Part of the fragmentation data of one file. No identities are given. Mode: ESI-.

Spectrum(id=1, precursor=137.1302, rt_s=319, mz_values=np.array([78.9578, 91.0414, 93.0338, 94.0281, 94.0369, 99.9248, 108.0207, 109.0283, 137.1303]), intensity_values=np.array([5, 1, 34, 4, 1, 6, 24, 3, 100]))

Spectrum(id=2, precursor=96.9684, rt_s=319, mz_values=np.array([78.9577, 96.9681]), intensity_values=np.array([100, 20]))

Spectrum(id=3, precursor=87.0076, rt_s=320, mz_values=np.array([59.0127, 67.9513, 85.0149, 87.0074]), intensity_values=np.array([6, 1, 2, 100]))

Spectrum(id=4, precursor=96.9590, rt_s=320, mz_values=np.array([78.9577, 96.9589]), intensity_values=np.array([100, 24]))

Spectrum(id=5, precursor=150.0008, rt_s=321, mz_values=np.array([59.0126, 105.0694, 106.0732, 107.0488, 108.0194, 150.0003]), intensity_values=np.array([4, 75, 12, 2, 5, 100]))

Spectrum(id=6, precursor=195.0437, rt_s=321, mz_values=np.array([78.9576, 88.0136, 88.0473, 89.0202, 96.9681, 112.0137, 113.0195, 114.0259, 160.8414, 195.0432]), intensity_values=np.array([12, 10, 13, 20, 32, 13, 31, 20, 100, 9]))

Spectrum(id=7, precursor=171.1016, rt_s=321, mz_values=np.array([59.0128, 89.0231, 99.0799, 99.9249, 115.9196, 125.0955, 127.0759, 127.1113, 153.0901, 171.1028]), intensity_values=np.array([2, 14, 2, 3, 2, 4, 3, 11, 2, 100]))

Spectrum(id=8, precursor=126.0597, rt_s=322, mz_values=np.array([55.0180, 57.0336, 59.0127, 69.0338, 71.0125, 82.0287, 82.0701, 83.0486, 85.0284, 126.0593]), intensity_values=np.array([2, 2, 3, 2, 2, 2, 2, 3, 3, 100]))

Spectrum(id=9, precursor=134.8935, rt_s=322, mz_values=np.array([65.0133, 92.0238, 93.0279, 99.9248, 107.0357, 107.0486, 134.8928]), intensity_values=np.array([1, 33, 1, 3, 3, 2, 100]))

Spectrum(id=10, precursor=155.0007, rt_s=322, mz_values=np.array([59.0127, 72.9918, 74.0235, 78.9577, 83.0495, 96.9681, 111.0439, 111.0803, 113.0595, 136.9166]), intensity_values=np.array([100, 2, 2, 38, 3, 81, 4, 5, 3, 9]))

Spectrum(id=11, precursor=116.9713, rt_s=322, mz_values=np.array([99.9247, 100.9252]), intensity_values=np.array([100, 5]))

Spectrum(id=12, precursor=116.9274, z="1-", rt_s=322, mz_values=np.array([99.9248, 100.9254, 116.9270]), intensity_values=np.array([15, 1, 100]))

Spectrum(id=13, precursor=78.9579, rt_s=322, mz_values=np.array([78.9177, 78.9577]), intensity_values=np.array([1, 100]))

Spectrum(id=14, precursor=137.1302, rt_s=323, mz_values=np.array([78.9576, 93.0338, 94.0291, 94.0359, 99.9248, 108.0207, 109.0280, 137.1303]), intensity_values=np.array([5, 31, 3, 1, 6, 23, 3, 100]))

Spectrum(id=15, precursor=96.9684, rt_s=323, mz_values=np.array([78.9577, 96.9681]), intensity_values=np.array([100, 20]))

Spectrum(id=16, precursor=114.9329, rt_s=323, mz_values=np.array([59.0128, 71.0125, 71.0492, 97.0285, 97.9306, 99.9247, 114.9331]), intensity_values=np.array([3, 1, 5, 1, 15, 1, 100]))

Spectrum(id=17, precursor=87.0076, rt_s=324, mz_values=np.array([59.0127, 65.9526, 87.0074]), intensity_values=np.array([5, 2, 100]))

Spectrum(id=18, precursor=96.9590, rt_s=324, mz_values=np.array([78.9577, 96.9589]), intensity_values=np.array([100, 26]))

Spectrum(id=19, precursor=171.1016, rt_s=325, mz_values=np.array([78.9577, 89.0231, 99.0799, 99.9248, 115.9196, 125.0955, 127.0758, 127.1112, 153.0900, 171.1028]), intensity_values=np.array([2, 15, 1, 3, 2, 3, 3, 10, 2, 100]))

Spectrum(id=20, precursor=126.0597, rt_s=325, mz_values=np.array([57.0336, 59.0127, 71.0492, 81.0329, 82.0701, 83.0128, 83.0486, 85.0284, 99.0438, 126.0593]), intensity_values=np.array([2, 4, 2, 2, 2, 2, 3, 4, 1, 100]))

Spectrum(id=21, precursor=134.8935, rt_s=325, mz_values=np.array([65.0133, 92.0238, 99.9248, 107.0355, 107.0484, 120.0573, 134.8928]), intensity_values=np.array([1, 30, 2, 4, 2, 2, 100]))

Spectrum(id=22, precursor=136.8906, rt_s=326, mz_values=np.array([78.9579, 92.0238, 93.0280, 93.0338, 94.0291, 99.9248, 100.9241, 108.0207, 109.0280, 136.8909]), intensity_values=np.array([2, 1, 2, 13, 1, 4, 1, 6, 1, 100]))

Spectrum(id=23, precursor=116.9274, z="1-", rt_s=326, mz_values=np.array([99.9247, 100.9253, 116.9269]), intensity_values=np.array([15, 1, 100]))

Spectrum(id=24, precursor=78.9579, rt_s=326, mz_values=np.array([63.9611, 78.9577]), intensity_values=np.array([1, 100]))

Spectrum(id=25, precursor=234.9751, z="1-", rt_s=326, mz_values=np.array([59.0127, 131.9709, 148.9388, 150.0553, 151.0630, 207.9529]), intensity_values=np.array([100, 3, 3, 3, 3, 4]))

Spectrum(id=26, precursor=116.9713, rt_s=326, mz_values=np.array([99.9248, 100.9253]), intensity_values=np.array([100, 5]))

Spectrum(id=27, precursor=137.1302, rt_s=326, mz_values=np.array([78.9578, 91.0414, 93.0338, 94.0291, 94.0369, 99.9248, 100.9252, 108.0207, 109.0280, 137.1303]), intensity_values=np.array([6, 1, 35, 2, 2, 7, 2, 25, 2, 100]))

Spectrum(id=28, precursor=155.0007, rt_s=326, mz_values=np.array([59.0128, 72.9918, 74.0236, 78.9578, 83.0489, 96.9682, 111.0442, 111.0806, 112.0395, 136.9168]), intensity_values=np.array([100, 3, 3, 37, 3, 79, 3, 4, 3, 11]))

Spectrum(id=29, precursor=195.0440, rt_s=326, mz_values=np.array([78.9577, 88.0136, 88.0474, 89.0203, 96.9681, 112.0137, 113.0196, 114.0260, 160.8414, 195.0437]), intensity_values=np.array([20, 13, 16, 27, 49, 17, 43, 27, 100, 13]))

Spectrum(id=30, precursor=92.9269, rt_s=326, mz_values=np.array([59.0127, 65.0136, 66.0337, 74.9894, 92.9269]), intensity_values=np.array([9, 11, 2, 3, 100]))

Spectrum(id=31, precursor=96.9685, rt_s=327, mz_values=np.array([78.9577, 96.9681]), intensity_values=np.array([100, 20]))

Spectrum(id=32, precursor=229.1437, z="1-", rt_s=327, mz_values=np.array([116.9269, 167.1435, 168.1456, 185.1544, 211.1341, 212.1358, 229.1452]), intensity_values=np.array([3, 64, 5, 2, 86, 7, 100]))

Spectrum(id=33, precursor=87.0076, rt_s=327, mz_values=np.array([59.0127, 87.0074]), intensity_values=np.array([5, 100]))

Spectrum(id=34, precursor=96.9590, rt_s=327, mz_values=np.array([78.9577, 96.9589]), intensity_values=np.array([100, 23]))

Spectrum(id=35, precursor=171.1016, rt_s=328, mz_values=np.array([71.0493, 89.0231, 99.9248, 115.9198, 125.0956, 127.0758, 127.1112, 136.8618, 153.0901, 171.1028]), intensity_values=np.array([1, 16, 3, 2, 3, 3, 10, 2, 3, 100]))

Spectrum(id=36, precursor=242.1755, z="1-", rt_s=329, mz_values=np.array([110.0234, 112.9847, 181.1579, 182.1619, 198.1563, 198.1862, 224.1637, 225.1470, 226.1514, 242.1767]), intensity_values=np.array([8, 4, 49, 5, 9, 3, 11, 71, 7, 100]))

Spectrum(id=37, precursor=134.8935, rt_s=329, mz_values=np.array([65.0134, 92.0239, 99.9248, 107.0357, 107.0484, 120.0576, 134.8929]), intensity_values=np.array([1, 32, 3, 4, 2, 2, 100]))

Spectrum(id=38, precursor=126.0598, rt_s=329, mz_values=np.array([55.0180, 55.0290, 59.0127, 71.0492, 81.0337, 83.0494, 85.0284, 126.0593]), intensity_values=np.array([2, 2, 4, 2, 2, 4, 4, 100]))

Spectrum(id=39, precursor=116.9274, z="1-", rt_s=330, mz_values=np.array([99.9247, 100.9253, 116.9269]), intensity_values=np.array([15, 1, 100]))

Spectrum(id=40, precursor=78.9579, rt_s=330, mz_values=np.array([63.9611, 78.9577]), intensity_values=np.array([1, 100]))

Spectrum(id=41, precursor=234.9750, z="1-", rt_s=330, mz_values=np.array([59.0127, 131.9710, 148.9388, 188.1078, 189.1140, 207.9530]), intensity_values=np.array([100, 3, 3, 3, 2, 5]))

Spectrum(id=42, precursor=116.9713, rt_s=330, mz_values=np.array([99.9248, 100.9252]), intensity_values=np.array([100, 5]))

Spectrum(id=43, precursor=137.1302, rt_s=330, mz_values=np.array([78.9579, 93.0338, 94.0281, 94.0369, 99.9248, 108.0207, 109.0280, 137.1303]), intensity_values=np.array([5, 34, 3, 3, 7, 23, 2, 100]))

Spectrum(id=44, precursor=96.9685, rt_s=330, mz_values=np.array([78.9577, 96.9681]), intensity_values=np.array([100, 20]))

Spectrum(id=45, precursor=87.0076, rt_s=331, mz_values=np.array([59.0127, 87.0074]), intensity_values=np.array([6, 100]))

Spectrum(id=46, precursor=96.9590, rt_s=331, mz_values=np.array([78.9577, 96.9589]), intensity_values=np.array([100, 24]))

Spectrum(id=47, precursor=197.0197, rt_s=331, mz_values=np.array([78.9576, 101.0592, 116.9269, 126.9036, 150.0178, 160.8414, 162.8372, 178.8835, 180.0168, 197.0202]), intensity_values=np.array([14, 10, 8, 9, 7, 24, 63, 13, 7, 100]))

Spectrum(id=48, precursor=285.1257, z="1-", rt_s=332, mz_values=np.array([59.0127, 78.9577, 285.1255]), intensity_values=np.array([2, 100, 2]))

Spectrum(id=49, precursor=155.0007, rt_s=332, mz_values=np.array([59.0127, 71.0492, 73.0648, 78.9577, 83.0494, 96.9681, 111.0439, 111.0805, 117.0546, 136.9167]), intensity_values=np.array([93, 100, 37, 39, 6, 84, 4, 5, 5, 10]))

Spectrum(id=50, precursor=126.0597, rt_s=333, mz_values=np.array([55.0180, 59.0127, 81.0337, 82.0693, 82.9455, 83.0494, 85.0284, 92.0162, 98.0233, 126.0593]), intensity_values=np.array([2, 4, 2, 2, 2, 4, 3, 2, 2, 100]))

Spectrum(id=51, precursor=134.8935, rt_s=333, mz_values=np.array([65.0134, 92.0238, 99.9248, 107.0356, 107.0484, 134.8927]), intensity_values=np.array([1, 41, 3, 5, 2, 100]))

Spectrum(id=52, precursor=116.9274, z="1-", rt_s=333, mz_values=np.array([99.9249, 100.9244, 116.9271]), intensity_values=np.array([14, 1, 100]))

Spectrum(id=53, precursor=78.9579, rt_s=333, mz_values=np.array([63.9611, 78.9577]), intensity_values=np.array([1, 100]))

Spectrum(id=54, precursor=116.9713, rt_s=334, mz_values=np.array([99.9247, 100.9253]), intensity_values=np.array([100, 5]))

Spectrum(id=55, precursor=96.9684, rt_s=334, mz_values=np.array([78.9577, 96.9681]), intensity_values=np.array([100, 20]))

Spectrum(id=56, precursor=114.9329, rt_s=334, mz_values=np.array([59.0127, 71.0125, 71.0491, 97.0284, 97.9305, 99.9248, 114.9331]), intensity_values=np.array([2, 1, 5, 1, 14, 1, 100]))

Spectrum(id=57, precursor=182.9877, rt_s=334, mz_values=np.array([68.9944, 69.0331, 83.0493, 85.0645, 97.0645, 112.9846, 123.0803, 139.1114, 140.1154]), intensity_values=np.array([14, 3, 3, 7, 8, 24, 5, 100, 5]))

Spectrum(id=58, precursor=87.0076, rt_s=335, mz_values=np.array([59.0127, 65.9911, 76.9598, 87.0074]), intensity_values=np.array([4, 2, 2, 100]))

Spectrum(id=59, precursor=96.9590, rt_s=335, mz_values=np.array([78.9577, 96.9589]), intensity_values=np.array([100, 25]))

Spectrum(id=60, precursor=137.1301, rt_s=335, mz_values=np.array([78.9577, 91.0414, 93.0338, 94.0291, 94.0369, 95.0494, 99.9249, 108.0207, 109.0280, 137.1303]), intensity_values=np.array([6, 2, 30, 3, 2, 2, 5, 22, 2, 100]))

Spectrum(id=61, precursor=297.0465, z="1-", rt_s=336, mz_values=np.array([59.0126, 78.9577, 149.0089, 150.0075, 264.9842, 265.9824, 281.0133, 282.0173, 282.9956, 297.0470]), intensity_values=np.array([6, 11, 100, 5, 62, 9, 31, 5, 7, 83]))

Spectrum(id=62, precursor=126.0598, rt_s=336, mz_values=np.array([59.0127, 71.0492, 82.0287, 82.9447, 83.0128, 83.0494, 85.0284, 99.0079, 99.0438, 126.0593]), intensity_values=np.array([3, 2, 3, 2, 3, 4, 4, 2, 2, 100]))

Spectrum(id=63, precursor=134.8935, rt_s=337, mz_values=np.array([65.0134, 92.0238, 93.0277, 99.9247, 107.0355, 107.0484, 133.0151, 134.8943]), intensity_values=np.array([1, 43, 1, 3, 5, 2, 1, 100]))

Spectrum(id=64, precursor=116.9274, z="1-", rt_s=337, mz_values=np.array([99.9248, 100.9253, 116.9270]), intensity_values=np.array([15, 1, 100]))

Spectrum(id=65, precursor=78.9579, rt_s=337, mz_values=np.array([63.9616, 78.9577]), intensity_values=np.array([1, 100]))

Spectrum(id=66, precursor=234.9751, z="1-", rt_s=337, mz_values=np.array([59.0127, 131.9706, 148.9386, 177.1270, 207.9524, 217.1238]), intensity_values=np.array([100, 2, 3, 3, 5, 4]))

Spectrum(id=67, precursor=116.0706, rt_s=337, mz_values=np.array([99.9247, 116.0709]), intensity_values=np.array([100, 8]))

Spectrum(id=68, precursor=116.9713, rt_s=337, mz_values=np.array([99.9247, 100.9252]), intensity_values=np.array([100, 6]))

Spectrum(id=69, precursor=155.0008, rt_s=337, mz_values=np.array([59.0127, 71.0491, 74.0235, 78.9577, 83.0494, 96.9681, 111.0439, 111.0804, 136.9166, 139.0391]), intensity_values=np.array([100, 9, 3, 33, 3, 70, 3, 5, 9, 3]))

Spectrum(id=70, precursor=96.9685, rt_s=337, mz_values=np.array([78.9577, 96.9681]), intensity_values=np.array([100, 20]))

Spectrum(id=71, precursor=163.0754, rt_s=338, mz_values=np.array([72.0082, 118.9913, 119.0485, 119.0860, 120.0577, 120.0884, 135.0796, 136.0847, 147.0447, 163.0762]), intensity_values=np.array([14, 7, 14, 81, 7, 6, 100, 8, 44, 80]))

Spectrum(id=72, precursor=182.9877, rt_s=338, mz_values=np.array([68.9943, 69.0338, 83.0493, 85.0645, 97.0645, 112.9847, 123.0805, 139.1116, 140.1157]), intensity_values=np.array([14, 3, 3, 8, 8, 25, 5, 100, 5]))

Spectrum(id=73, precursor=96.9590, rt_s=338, mz_values=np.array([78.9577, 96.9589]), intensity_values=np.array([100, 23]))

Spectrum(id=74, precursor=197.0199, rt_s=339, mz_values=np.array([78.9575, 101.0591, 116.9268, 126.9037, 137.0233, 160.8413, 162.8372, 167.0207, 178.8834, 197.0202]), intensity_values=np.array([19, 28, 12, 11, 8, 28, 72, 14, 18, 100]))

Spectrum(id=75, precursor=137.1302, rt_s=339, mz_values=np.array([78.9577, 91.0414, 93.0338, 94.0281, 94.0369, 99.9248, 100.9252, 108.0208, 109.0280, 137.1303]), intensity_values=np.array([6, 1, 35, 3, 2, 6, 1, 24, 2, 100]))

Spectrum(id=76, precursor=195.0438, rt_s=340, mz_values=np.array([78.9575, 88.0136, 88.0472, 89.0202, 96.9680, 112.0136, 113.0206, 114.0271, 160.8412, 195.0461]), intensity_values=np.array([16, 14, 15, 26, 45, 18, 42, 25, 100, 17]))

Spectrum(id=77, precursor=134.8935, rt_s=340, mz_values=np.array([65.0134, 92.0239, 93.0270, 99.9247, 107.0356, 107.0483, 134.8929]), intensity_values=np.array([1, 36, 1, 3, 4, 2, 100]))

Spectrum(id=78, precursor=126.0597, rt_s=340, mz_values=np.array([55.0176, 57.0331, 59.0127, 81.0337, 83.0494, 85.0284, 97.0645, 99.0438, 123.0804, 126.0593]), intensity_values=np.array([2, 3, 3, 2, 4, 5, 7, 2, 4, 100]))

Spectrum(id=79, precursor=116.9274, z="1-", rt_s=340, mz_values=np.array([99.9249, 100.9253, 116.9271]), intensity_values=np.array([15, 1, 100]))

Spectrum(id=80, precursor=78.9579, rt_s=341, mz_values=np.array([63.9616, 78.9577]), intensity_values=np.array([1, 100]))

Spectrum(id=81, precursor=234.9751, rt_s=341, mz_values=np.array([59.0127, 131.9709, 148.9387, 177.1270, 178.0979, 207.1023, 207.9526, 217.1239]), intensity_values=np.array([100, 2, 3, 2, 4, 6, 5, 3]))

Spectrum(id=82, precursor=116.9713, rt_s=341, mz_values=np.array([99.9248, 100.9252]), intensity_values=np.array([100, 5]))

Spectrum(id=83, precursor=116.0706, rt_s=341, mz_values=np.array([99.9249, 116.0699]), intensity_values=np.array([100, 8]))

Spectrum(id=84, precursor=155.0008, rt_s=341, mz_values=np.array([59.0128, 71.0493, 74.0235, 78.9578, 96.9589, 96.9682, 111.0441, 111.0806, 113.0598, 136.9170]), intensity_values=np.array([100, 6, 3, 38, 10, 76, 4, 5, 3, 10]))

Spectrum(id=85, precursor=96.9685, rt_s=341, mz_values=np.array([78.9577, 96.9681]), intensity_values=np.array([100, 21]))

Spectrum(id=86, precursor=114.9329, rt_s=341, mz_values=np.array([59.0127, 71.0125, 71.0492, 97.0286, 97.9305, 99.9249, 114.9331]), intensity_values=np.array([2, 1, 4, 1, 15, 1, 100]))

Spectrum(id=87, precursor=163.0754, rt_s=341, mz_values=np.array([72.0082, 91.0179, 118.9915, 119.0485, 119.0860, 120.0580, 120.0883, 135.0796, 147.0447, 163.0762]), intensity_values=np.array([13, 5, 7, 13, 100, 5, 8, 65, 44, 92]))

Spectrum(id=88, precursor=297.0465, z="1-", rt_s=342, mz_values=np.array([78.9577, 149.0089, 150.0094, 223.0290, 264.9842, 265.9826, 281.0134, 282.0171, 282.9957, 297.0470]), intensity_values=np.array([4, 100, 5, 4, 59, 7, 30, 5, 6, 74]))

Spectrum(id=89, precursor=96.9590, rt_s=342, mz_values=np.array([78.9577, 96.9589]), intensity_values=np.array([100, 24]))

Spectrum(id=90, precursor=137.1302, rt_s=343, mz_values=np.array([78.9579, 91.0414, 93.0329, 94.0281, 94.0369, 99.9249, 100.9241, 108.0207, 109.0280, 137.1303]), intensity_values=np.array([6, 1, 29, 3, 1, 6, 1, 21, 2, 100]))

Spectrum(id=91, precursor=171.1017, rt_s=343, mz_values=np.array([59.0128, 78.9577, 89.0231, 99.9248, 115.9196, 125.0955, 127.0759, 127.1113, 153.0898, 171.1028]), intensity_values=np.array([2, 3, 16, 3, 2, 3, 3, 8, 2, 100]))

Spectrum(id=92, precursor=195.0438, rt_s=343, mz_values=np.array([78.9577, 88.0136, 88.0473, 89.0203, 96.9681, 112.0137, 113.0195, 114.0259, 160.8413, 195.0436]), intensity_values=np.array([15, 13, 15, 26, 38, 18, 40, 25, 100, 14]))

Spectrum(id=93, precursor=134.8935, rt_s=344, mz_values=np.array([65.0134, 92.0238, 93.0270, 99.9247, 107.0355, 107.0481, 134.8928]), intensity_values=np.array([1, 32, 1, 3, 4, 2, 100]))

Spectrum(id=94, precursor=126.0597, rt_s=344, mz_values=np.array([55.0180, 59.0127, 82.0701, 83.0120, 83.0494, 85.0284, 97.0645, 99.0449, 123.0804, 126.0593]), intensity_values=np.array([2, 4, 2, 2, 5, 5, 3, 2, 3, 100]))

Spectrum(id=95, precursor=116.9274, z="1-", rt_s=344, mz_values=np.array([99.9247, 100.9253, 116.9269]), intensity_values=np.array([16, 1, 100]))

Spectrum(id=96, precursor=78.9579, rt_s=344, mz_values=np.array([63.9611, 78.9577]), intensity_values=np.array([1, 100]))

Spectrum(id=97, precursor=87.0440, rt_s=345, mz_values=np.array([59.0127, 61.2467, 61.6168, 66.4894, 87.0441]), intensity_values=np.array([6, 2, 1, 2, 100]))

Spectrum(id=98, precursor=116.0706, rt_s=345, mz_values=np.array([99.9247, 116.0710]), intensity_values=np.array([100, 7]))

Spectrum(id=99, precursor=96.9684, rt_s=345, mz_values=np.array([78.9577, 96.9681]), intensity_values=np.array([100, 21]))

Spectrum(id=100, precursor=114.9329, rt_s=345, mz_values=np.array([59.0127, 71.0125, 71.0491, 97.0286, 97.9306, 99.9245, 114.9331]), intensity_values=np.array([2, 1, 4, 1, 14, 1, 100]))

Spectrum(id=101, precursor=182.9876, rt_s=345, mz_values=np.array([68.9945, 69.0332, 85.0646, 97.0647, 101.0234, 112.9848, 123.0073, 139.1117, 140.1158, 153.0050]), intensity_values=np.array([59, 3, 4, 5, 4, 100, 5, 58, 3, 5]))

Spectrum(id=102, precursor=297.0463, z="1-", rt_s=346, mz_values=np.array([78.9577, 149.0089, 150.0077, 223.0257, 264.9844, 265.9829, 281.0136, 282.0172, 282.9958, 297.0472]), intensity_values=np.array([5, 100, 6, 5, 62, 8, 32, 4, 7, 78]))

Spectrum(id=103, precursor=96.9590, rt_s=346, mz_values=np.array([78.9577, 96.9589]), intensity_values=np.array([100, 24]))

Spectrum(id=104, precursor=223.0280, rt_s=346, mz_values=np.array([59.0127, 74.9893, 93.0000, 96.9589, 141.0154, 149.0089, 179.1430, 206.9965, 223.0291]), intensity_values=np.array([6, 8, 3, 1, 1, 5, 1, 4, 100]))

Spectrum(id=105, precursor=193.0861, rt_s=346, mz_values=np.array([59.0127, 78.9578, 80.9735, 149.0604, 150.9473, 158.8456, 177.0544, 178.0625, 193.0871]), intensity_values=np.array([1, 1, 1, 1, 1, 1, 1, 1, 100]))

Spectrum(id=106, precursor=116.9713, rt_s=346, mz_values=np.array([99.9248, 100.9243]), intensity_values=np.array([100, 5]))

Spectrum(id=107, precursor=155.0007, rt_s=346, mz_values=np.array([59.0128, 71.0491, 74.0236, 78.9578, 83.0494, 96.9682, 111.0439, 111.0806, 112.0392, 136.9170]), intensity_values=np.array([100, 4, 3, 37, 3, 77, 4, 5, 4, 10]))

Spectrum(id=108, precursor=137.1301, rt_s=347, mz_values=np.array([78.9576, 93.0338, 94.0291, 94.0369, 99.9250, 100.9241, 108.0207, 109.0280, 137.1303]), intensity_values=np.array([4, 33, 3, 2, 8, 1, 23, 3, 100]))

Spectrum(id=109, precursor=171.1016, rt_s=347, mz_values=np.array([78.9577, 89.0231, 99.9248, 115.9196, 125.0955, 127.0758, 127.1112, 136.8616, 153.0900, 171.1028]), intensity_values=np.array([3, 17, 3, 3, 3, 3, 8, 1, 2, 100]))

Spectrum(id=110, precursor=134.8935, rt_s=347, mz_values=np.array([65.0134, 92.0238, 93.0279, 99.9247, 107.0356, 107.0482, 133.0137, 134.8927]), intensity_values=np.array([1, 28, 1, 3, 4, 2, 1, 100]))

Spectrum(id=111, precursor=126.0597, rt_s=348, mz_values=np.array([59.0127, 69.0338, 81.0329, 82.0701, 83.0486, 85.0284, 99.0438, 126.0593]), intensity_values=np.array([5, 2, 3, 2, 3, 2, 2, 100]))

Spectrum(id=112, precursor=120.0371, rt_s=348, mz_values=np.array([59.0127, 60.0162, 61.9871, 73.0105, 76.0490, 79.9560, 93.0328, 102.9290, 108.0206]), intensity_values=np.array([100, 8, 36, 3, 3, 7, 11, 5, 3]))

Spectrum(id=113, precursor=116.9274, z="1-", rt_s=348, mz_values=np.array([99.9248, 100.9252, 116.9270]), intensity_values=np.array([15, 1, 100]))

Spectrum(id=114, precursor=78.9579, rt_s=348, mz_values=np.array([63.9611, 78.9577]), intensity_values=np.array([1, 100]))

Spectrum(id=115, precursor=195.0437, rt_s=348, mz_values=np.array([78.9582, 88.0469, 89.0199, 96.9686, 112.0141, 113.0199, 114.0263, 119.0488, 160.8414, 163.0382]), intensity_values=np.array([16, 18, 27, 46, 21, 46, 33, 19, 100, 26]))

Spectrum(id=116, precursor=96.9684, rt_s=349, mz_values=np.array([78.9577, 96.9681]), intensity_values=np.array([100, 20]))

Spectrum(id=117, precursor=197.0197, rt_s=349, mz_values=np.array([97.0644, 137.0232, 153.1265, 160.8412, 162.8371, 167.0205, 178.8834, 179.1072, 180.0165, 197.0200]), intensity_values=np.array([9, 17, 68, 7, 18, 11, 7, 15, 14, 100]))

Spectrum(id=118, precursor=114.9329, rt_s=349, mz_values=np.array([59.0127, 71.0127, 71.0492, 97.0286, 97.9306, 99.9248, 114.9331]), intensity_values=np.array([2, 1, 4, 1, 14, 1, 100]))

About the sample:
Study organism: Rattus norvegicus
Mass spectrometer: Thermo Q Exactive HF-X Orbitrap
Sample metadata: method: negative ion mode, reversed phase HSS T3; material: Rat H9C2 cell line; chromatography: Reversed phase; ACQUITY UPLC HSS T3 (100 x 2.1mm,1.8um)
Study: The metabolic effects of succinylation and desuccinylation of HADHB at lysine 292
